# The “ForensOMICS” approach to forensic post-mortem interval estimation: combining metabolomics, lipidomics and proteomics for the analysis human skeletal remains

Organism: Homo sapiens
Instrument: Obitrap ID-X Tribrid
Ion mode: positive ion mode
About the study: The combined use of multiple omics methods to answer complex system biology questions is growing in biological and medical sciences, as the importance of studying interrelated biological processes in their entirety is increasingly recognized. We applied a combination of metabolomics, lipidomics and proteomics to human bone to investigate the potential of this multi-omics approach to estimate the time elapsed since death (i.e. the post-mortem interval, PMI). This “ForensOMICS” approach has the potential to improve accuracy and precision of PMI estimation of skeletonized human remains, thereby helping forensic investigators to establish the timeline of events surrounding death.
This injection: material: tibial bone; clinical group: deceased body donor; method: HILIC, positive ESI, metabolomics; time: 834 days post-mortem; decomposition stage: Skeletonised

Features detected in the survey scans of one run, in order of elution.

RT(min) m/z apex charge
6.21 296.133 5.2e4 -
6.22 554.392 6.8e4 -
6.22 301.186 5.7e4 -
6.23 293.121 1.5e5 -
6.23 612.759 7.4e4 -
6.23 143.117 6.0e4 -
6.24 176.102 2.7e5 -
6.24 254.113 1.9e5 -
6.24 187.155 1.9e5 -
6.24 271.139 1.6e5 1
6.24 583.074 7.0e4 -
6.24 177.102 6.0e4 -
6.24 158.117 5.9e4 -
6.24 754.974 5.6e4 -
6.29 243.144 3.3e5 -
6.29 258.144 3.2e5 -
6.29 621.391 2.8e5 -
6.29 857.596 2.3e5 -
6.29 155.053 2.3e5 -
6.29 842.022 1.5e5 -
6.29 568.398 1.4e5 -
6.29 554.057 1.4e5 -
6.29 117.102 1.3e5 -
6.29 401.261 1.2e5 -
6.29 682.997 1.2e5 -
6.29 577.866 1.2e5 -
6.29 115.086 1.1e5 -
6.29 272.207 1.1e5 -
6.29 467.300 1.1e5 -
6.29 469.360 9.5e4 -
6.29 240.180 8.3e4 -
6.29 572.932 7.9e4 -
6.29 713.007 7.7e4 -
6.29 880.612 7.2e4 -
6.29 203.138 6.6e4 -
6.29 582.704 6.6e4 -
6.29 540.445 6.6e4 -
6.29 680.804 6.2e4 -
6.29 909.620 6.1e4 -
6.29 760.460 6.0e4 -
6.29 722.508 5.9e4 -
6.29 213.134 5.7e4 -
6.29 666.467 5.7e4 -
6.29 644.457 5.2e4 -
6.33 242.113 7.2e4 -
6.34 225.086 5.7e4 -
6.37 130.097 2.6e5 -
6.37 549.265 1.9e5 1
6.37 412.218 1.8e5 -
6.37 129.102 1.6e5 -
6.37 125.070 8.9e4 -
6.37 594.945 7.5e4 -
6.37 569.302 6.3e4 -
6.37 190.143 5.7e4 -
6.37 564.069 5.2e4 -
6.38 434.200 6.5e4 -
6.38 553.353 5.4e4 -
6.39 173.459 2.9e5 -
6.39 597.749 9.5e4 -
6.41 134.117 9.4e4 -
6.42 454.276 8.4e4 -
6.42 160.133 8.1e4 -
6.42 284.170 7.5e4 -
6.42 637.113 7.4e4 -
6.42 210.084 7.1e4 -
6.42 539.716 6.0e4 -
6.43 173.462 2.1e5 -
6.44 643.404 3.4e5 2
6.44 731.456 3.2e5 1
6.44 523.334 3.1e5 -
6.44 775.482 2.9e5 -
6.44 835.583 2.6e5 -
6.44 599.378 2.5e5 2
6.44 778.044 2.5e5 -
6.44 552.684 2.5e5 3
6.44 753.971 2.4e5 2
6.44 797.495 2.4e5 2
6.44 709.945 2.4e5 -
6.44 478.973 2.3e5 -
6.44 508.659 2.1e5 -
6.44 792.560 1.9e5 -
6.44 555.351 1.9e5 2
6.44 879.608 1.9e5 2
6.44 858.098 1.6e5 -
6.44 712.328 1.4e5 1
6.44 626.061 1.4e5 3
6.44 607.093 1.4e5 -
6.44 660.984 1.3e5 -
6.44 901.622 1.1e5 -
6.44 171.123 1.0e5 -
6.44 771.049 9.7e4 -
6.44 842.524 9.6e4 -
6.44 354.176 9.2e4 -
6.44 393.209 9.1e4 -
6.44 583.074 8.7e4 -
6.44 773.615 8.1e4 -
6.44 864.535 7.5e4 -
6.44 325.222 7.4e4 -
6.44 199.118 7.2e4 -
6.44 804.488 6.2e4 -
